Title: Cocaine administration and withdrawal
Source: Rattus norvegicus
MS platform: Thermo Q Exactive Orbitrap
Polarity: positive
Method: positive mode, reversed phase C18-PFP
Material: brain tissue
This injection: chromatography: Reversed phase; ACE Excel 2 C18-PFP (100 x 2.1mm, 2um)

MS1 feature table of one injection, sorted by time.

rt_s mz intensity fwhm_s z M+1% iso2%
172 751.2 3.9e4 3 - - -
172 115.2 3.2e4 44 - - -
172 774.9 6.5e4 2 - - -
172 806.1 5.7e4 2 - - -
172 583.3 3.6e4 3 - - -
172 801.0 2.7e4 5 - - -
173 399.2 1.2e5 2 1 18 -
173 770.3 8.0e4 2 - - -
173 771.2 7.5e4 2 - - -
173 526.9 6.0e4 5 1 39 -
173 475.9 5.6e4 2 - - -
173 810.2 5.4e4 4 - - -
173 772.5 5.4e4 3 - - -
173 396.4 5.1e4 3 - - -
173 436.8 4.7e4 2 - - -
173 651.8 4.5e4 5 - - -
173 276.2 4.2e4 3 - - -
173 507.5 4.2e4 2 - - -
173 769.6 4.0e4 4 - - -
173 484.8 3.6e4 3 - - -
173 898.8 3.6e4 6 - - -
173 790.3 3.5e4 3 - - -
173 596.6 3.1e4 3 - - -
173 846.7 3.1e4 6 - - -
173 777.2 2.9e4 3 - - -
173 840.8 2.8e4 3 - - -
173 634.8 8.3e4 3 - - -
173 651.2 4.0e4 5 - - -
173 889.9 3.4e4 3 - - -
173 462.0 3.3e4 4 - - -
173 813.1 3.1e4 8 - - -
173 773.2 3.1e4 6 - - -
173 622.1 3.1e4 11 - - -
173 627.7 2.9e4 3 - - -
173 728.8 7.6e4 2 - - -
173 606.2 6.6e4 2 - - -
173 437.8 3.9e4 2 - - -
173 668.8 3.7e4 6 - - -
173 846.1 3.2e4 8 - - -
173 884.6 3.1e4 3 - - -
173 891.3 2.8e4 3 - - -
174 592.8 1.2e5 4 1 17 -
174 571.0 1.1e5 3 - - -
174 760.8 8.7e4 3 - - -
174 546.7 8.1e4 4 1 42 -
174 595.0 7.8e4 3 - - -
174 508.1 5.2e4 2 - - -
174 314.3 5.2e4 2 - - -
174 281.2 3.9e4 2 - - -
174 782.6 3.8e4 2 - - -
174 455.9 3.6e4 2 - - -
174 461.2 3.6e4 3 - - -
174 668.2 2.8e4 7 - - -
174 942.0 2.7e4 4 - - -
174 917.9 2.6e4 3 - - -
174 602.1 1.2e5 2 - - -
174 505.9 9.4e4 3 - - -
174 760.3 6.5e4 3 - - -
174 397.1 4.9e4 2 - - -
174 456.7 4.9e4 3 - - -
174 194.4 4.8e4 11 - - -
174 676.4 4.8e4 3 1 45 -
174 501.3 4.6e4 2 - - -
174 941.6 4.3e4 4 - - -
174 278.2 4.3e4 2 - - -
174 643.1 4.2e4 4 - - -
174 521.4 3.8e4 3 - - -
174 692.0 3.5e4 3 - - -
174 471.9 3.4e4 2 - - -
174 451.0 3.3e4 2 - - -
174 418.4 3.3e4 3 - - -
174 833.2 3.1e4 4 - - -
174 405.3 3.0e4 4 - - -
174 633.0 2.8e4 4 - - -
174 540.7 2.7e4 5 - - -
175 628.0 9.1e4 2 1 57 -
175 401.9 8.8e4 2 - - -
175 474.2 8.0e4 3 - - -
175 467.5 7.8e4 2 - - -
175 669.6 6.9e4 3 - - -
175 624.7 6.7e4 2 - - -
175 643.5 6.2e4 2 - - -
175 842.8 3.8e4 5 - - -
175 781.6 3.7e4 3 - - -
175 683.2 3.5e4 3 - - -
175 617.3 3.3e4 2 - - -
175 838.2 3.2e4 2 - - -
175 327.2 2.9e4 2 - - -
175 970.5 1.0e5 5 - - -
175 667.7 9.6e4 2 - - -
175 793.3 8.6e4 2 - - -
175 670.2 5.3e4 2 - - -
175 700.3 3.4e4 7 - - -
175 999.7 2.9e4 7 - - -
175 678.3 2.7e4 3 - - -
175 624.1 9.4e4 2 1 50 -
175 468.5 7.0e4 2 1 21 -
175 557.7 4.0e4 3 - - -
175 534.8 3.6e4 4 - - -
176 617.1 6.1e4 2 1 49 -
176 768.5 5.1e4 3 1 54 -
176 649.7 5.0e4 2 - - -
176 695.4 4.5e4 2 - - -
176 613.1 4.5e4 4 - - -
176 935.6 4.3e4 2 - - -
176 724.1 3.4e4 5 - - -
176 497.2 3.2e4 3 - - -
176 821.4 3.0e4 4 - - -
176 372.2 2.9e4 4 - - -
176 584.3 3.4e4 3 - - -
176 494.0 3.2e4 3 - - -
176 921.1 2.7e4 5 - - -
177 300.2 1.1e5 2 - - -
177 755.8 8.6e4 2 1 34 -
177 567.2 7.8e4 4 - - -
177 301.3 5.5e4 2 - - -
177 980.1 5.0e4 1 - - -
177 919.1 4.8e4 2 - - -
177 936.3 4.1e4 3 1 58 -
177 834.7 3.8e4 9 - - -
177 742.9 3.6e4 4 - - -
177 938.2 3.5e4 3 - - -
177 389.8 3.5e4 3 - - -
177 413.3 3.4e4 2 - - -
177 778.3 3.3e4 6 - - -
177 453.8 3.1e4 2 - - -
177 903.8 2.8e4 4 - - -
177 759.8 2.7e4 6 - - -
177 966.3 2.6e4 2 - - -
177 439.9 1.1e5 3 - - -
177 441.8 1.1e5 2 1 45 -
177 513.8 8.1e4 2 1 32 -
177 913.0 6.0e4 3 - - -
177 817.7 5.9e4 4 - - -
177 275.2 5.2e4 2 - - -
177 749.6 5.1e4 2 1 48 -
177 740.3 4.3e4 2 - - -
177 387.8 3.6e4 2 - - -
177 831.2 3.5e4 3 - - -
177 579.3 3.5e4 2 - - -
177 938.6 3.4e4 5 - - -
177 845.0 3.0e4 2 - - -
178 439.1 7.8e4 2 - - -
178 820.7 5.5e4 3 - - -
178 915.6 5.3e4 3 - - -
178 614.6 5.1e4 2 - - -
178 438.4 4.4e4 2 - - -
178 748.0 3.9e4 5 - - -
178 696.0 3.7e4 5 - - -
178 305.8 3.4e4 2 - - -
178 461.6 3.4e4 2 - - -
178 783.8 3.2e4 5 - - -
178 784.5 3.0e4 6 - - -
178 705.4 2.9e4 7 - - -
178 657.2 4.5e4 5 1 66 -
178 968.8 4.4e4 2 - - -
178 307.3 3.9e4 2 - - -
178 647.1 3.8e4 5 - - -
178 475.7 3.5e4 3 - - -
178 641.2 3.1e4 4 - - -
178 568.2 3.0e4 13 - - -
178 889.4 2.9e4 5 - - -
178 779.1 2.8e4 5 - - -
178 585.4 8.0e4 3 1 28 -
178 142.2 7.2e4 2 - - -
178 884.8 7.1e4 2 - - -
178 660.1 6.2e4 4 - - -
178 775.5 5.8e4 3 1 59 -
178 734.6 5.7e4 3 - - -
178 806.2 5.1e4 4 1 68 -
178 415.3 4.8e4 2 - - -
178 144.3 4.1e4 7 - - -
178 583.6 3.9e4 3 - - -
178 545.2 3.8e4 3 - - -
178 786.2 3.5e4 5 - - -
178 588.3 3.5e4 3 - - -
178 875.4 3.4e4 3 - - -
178 563.3 3.4e4 4 - - -
178 835.1 3.1e4 3 - - -
178 996.0 3.0e4 2 1 69 -
178 874.4 3.0e4 4 - - -
178 520.3 2.8e4 5 - - -
178 647.6 2.8e4 4 - - -
179 233.1 1.2e5 2 - - -
179 195.1 9.2e4 13 - - -
179 746.2 7.7e4 3 - - -
179 811.8 4.9e4 5 - - -
179 610.4 4.7e4 2 - - -
179 871.2 4.4e4 3 - - -
179 250.0 3.9e4 3 - - -
179 519.6 3.9e4 4 - - -
179 646.1 3.8e4 5 - - -
179 693.4 3.5e4 3 1 53 -
179 674.0 3.2e4 2 1 64 -
179 942.5 2.9e4 5 - - -
179 598.8 1.1e5 2 - - -
179 612.7 7.8e4 5 - - -
179 697.1 6.9e4 3 - - -
179 341.4 6.4e4 4 1 36 29
179 816.4 5.6e4 3 - - -
